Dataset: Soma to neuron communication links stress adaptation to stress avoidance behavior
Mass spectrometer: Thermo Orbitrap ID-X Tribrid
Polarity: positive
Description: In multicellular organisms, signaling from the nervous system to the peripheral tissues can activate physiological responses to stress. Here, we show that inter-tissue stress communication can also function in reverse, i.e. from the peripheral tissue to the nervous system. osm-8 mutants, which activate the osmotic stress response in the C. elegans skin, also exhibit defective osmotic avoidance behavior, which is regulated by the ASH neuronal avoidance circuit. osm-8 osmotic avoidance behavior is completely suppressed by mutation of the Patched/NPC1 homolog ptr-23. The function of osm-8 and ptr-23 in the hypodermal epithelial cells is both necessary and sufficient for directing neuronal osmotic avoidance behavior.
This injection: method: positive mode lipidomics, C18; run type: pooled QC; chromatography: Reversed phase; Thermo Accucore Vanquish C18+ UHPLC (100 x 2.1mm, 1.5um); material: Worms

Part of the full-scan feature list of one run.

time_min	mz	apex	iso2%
20.87	977.834	3.3e5	-
20.89	839.711	8.3e5	-
20.89	549.487	3.1e5	-
20.89	527.435	2.8e5	-
20.92	881.836	1.4e6	-
20.92	736.718	1.2e6	-
20.92	694.671	7.6e5	-
20.92	820.811	6.7e5	-
20.92	807.800	6.5e5	-
20.94	1008.894	1.1e6	-
20.94	895.850	8.7e5	-
20.94	478.301	1.7e5	-
20.97	865.725	5.1e5	-
20.97	1022.907	5.1e5	-
20.99	874.741	4.9e5	-
20.99	575.503	3.3e5	-
21.02	841.725	2.2e5	-
21.02	672.526	2.2e5	-
21.05	879.741	5.7e5	-
21.05	589.519	2.8e5	-
21.07	889.746	5.8e5	-
21.07	893.756	4.2e5	-
21.07	385.347	2.7e5	-
21.10	868.744	3.8e5	-
21.12	1010.911	1.1e6	-
21.12	862.841	8.5e5	-
21.12	909.867	7.5e5	-
21.12	1024.927	6.6e5	-
21.12	577.519	1.7e5	-
21.15	877.861	5.1e5	-
21.15	881.755	5.1e5	-
21.15	329.247	2.3e5	-
21.17	889.862	4.3e5	-
21.17	908.806	2.0e5	-
21.17	603.535	1.9e5	-
21.22	907.771	3.6e5	-
21.22	896.805	3.5e5	-
21.25	916.893	7.1e5	-
21.28	966.848	9.5e5	-
21.28	923.882	7.2e5	-
21.28	1026.942	6.9e5	-
21.28	910.822	5.4e5	-
21.28	895.772	3.9e5	-
21.28	884.806	3.9e5	-
21.28	1039.945	3.1e5	-
21.28	1038.942	2.9e5	-
21.28	502.316	2.4e5	-
21.30	968.864	1.1e6	-
21.30	937.898	7.9e5	-
21.33	980.861	7.9e5	-
21.33	909.788	5.0e5	-
21.33	468.389	3.9e5	-
21.33	846.790	2.4e5	-
21.35	872.807	1.2e6	-
21.35	886.822	1.1e6	-
21.35	898.822	6.0e5	-
21.35	570.458	5.9e5	-
21.35	921.787	4.5e5	-
21.38	924.838	2.4e5	-
21.38	315.231	1.5e5	-
21.40	848.807	8.8e5	-
21.40	930.786	6.8e5	-
21.40	912.838	5.5e5	-
21.40	1040.957	5.0e5	-
21.40	935.803	3.8e5	-
21.40	834.791	2.8e5	-
21.40	970.914	1.6e5	-
21.40	822.791	1.5e5	-
21.43	982.879	6.8e5	-
21.45	994.880	5.8e5	-
21.45	266.244	1.8e5	-
21.48	860.807	1.2e6	-
21.48	836.806	7.8e5	-
21.48	882.840	4.2e5	-
21.48	702.536	2.7e5	-
21.48	923.801	2.1e5	-
21.48	984.931	1.5e5	-
21.50	914.853	1.5e6	-
21.50	850.822	1.5e6	24
21.50	958.915	1.1e6	-
21.50	972.931	8.6e5	-
21.50	1054.974	2.1e5	-
21.53	1042.973	1.1e6	-
21.53	996.895	6.3e5	-
21.53	764.574	5.9e5	-
21.53	926.854	4.4e5	-
21.53	438.379	3.7e5	-
21.53	452.395	2.7e5	-
21.53	1008.894	2.6e5	-
21.53	688.521	2.2e5	-
21.53	912.806	1.8e5	-
21.53	911.804	1.7e5	-
21.53	940.869	1.6e5	-
21.55	928.869	8.1e5	-
21.55	526.431	7.6e5	-
21.55	482.405	6.5e5	-
21.55	496.421	4.7e5	-
21.55	948.927	4.7e5	-
21.55	986.947	3.6e5	-
21.55	937.820	3.2e5	-
21.55	1010.911	2.8e5	-
21.55	577.556	2.5e5	-
21.55	465.377	1.5e5	-
21.58	895.852	1.5e6	-
21.58	540.447	3.8e5	-
21.58	571.461	2.2e5	-
21.58	591.571	1.8e5	-
21.58	932.814	1.7e5	-
21.61	1022.911	4.2e5	-
21.61	658.510	3.8e5	-
21.61	895.810	1.5e5	-
21.61	925.819	1.4e5	45
21.63	998.911	1.2e6	-
21.63	750.558	5.7e5	-
21.63	512.416	4.1e5	-
21.63	1056.989	3.8e5	-
21.63	951.836	3.5e5	-
21.63	1036.926	3.5e5	-
21.63	257.168	3.0e5	-
21.63	644.494	2.4e5	-
21.63	935.918	2.3e5	-
21.63	371.316	1.6e5	-
21.66	1005.959	9.5e5	10
21.66	944.900	6.4e5	-
21.66	942.885	4.8e5	-
21.66	1000.963	2.7e5	-
21.66	949.933	1.6e5	-
21.66	957.901	1.6e5	-
21.68	879.857	9.4e5	-
21.68	1019.976	6.3e5	11
21.68	1024.926	2.8e5	-
21.68	939.835	2.1e5	-
21.71	930.885	1.5e6	-
21.71	1012.927	4.7e5	-
21.71	965.851	2.7e5	-
21.71	284.295	2.4e5	-
21.71	289.257	1.6e5	-
21.71	294.206	1.5e5	-
21.73	279.159	7.8e5	-
21.73	974.946	7.2e5	-
21.73	988.962	4.6e5	-
21.73	256.264	4.4e5	-
21.73	600.468	3.2e5	-
21.73	1038.941	2.5e5	-
21.73	909.825	2.2e5	-
21.73	924.886	1.9e5	-
21.73	663.453	1.5e5	-
21.76	977.930	1.1e6	-
21.76	1044.989	1.1e6	-
21.76	464.373	4.7e5	-
21.76	614.484	4.5e5	-
21.76	951.908	3.4e5	-
21.76	1050.942	2.7e5	-
21.78	288.253	7.1e5	-
21.78	1059.005	4.8e5	34
21.78	876.802	3.1e5	-
21.78	1026.942	3.0e5	-
21.78	979.867	2.8e5	-
21.78	1064.958	1.9e5	-
21.81	892.869	1.6e6	22
21.81	920.896	5.8e5	-
21.81	946.916	3.2e5	-
21.83	1014.942	1.1e6	-
21.83	1040.957	2.8e5	-
21.83	967.867	1.8e5	-
21.86	1263.187	8.4e5	47
21.86	874.786	2.5e5	-
21.86	393.291	2.0e5	-
21.86	274.274	1.9e5	-
21.86	1213.082	1.8e5	-
21.86	1048.006	1.6e5	-
21.86	1054.973	1.5e5	-
21.94	1028.958	7.3e5	-
21.94	1239.099	3.4e5	-
21.94	1073.021	2.5e5	-
21.94	1007.898	1.6e5	-
21.96	1253.115	3.0e5	40
21.96	1087.037	1.6e5	32
21.99	1016.958	1.7e6	-
21.99	1042.974	5.8e5	-
21.99	920.900	2.0e5	-
21.99	1057.991	1.8e5	-
21.99	1267.130	1.7e5	39
21.99	1056.989	1.7e5	-
22.03	1331.250	1.9e5	57
22.06	1005.961	5.9e5	-
22.09	263.269	2.6e5	-
22.13	1030.974	1.3e6	-
22.13	1059.005	4.6e5	-
22.13	1281.147	1.6e5	56
22.16	1044.989	1.0e6	34
22.16	1073.021	3.0e5	31
22.16	1071.006	1.8e5	-
22.24	1033.993	2.4e5	10
22.36	1073.021	2.1e5	-
22.43	1191.084	2.5e5	33
22.66	1219.115	1.8e5	34
25.35	450.341	1.6e5	-
25.71	450.358	1.7e5	-
25.88	414.270	3.7e5	-
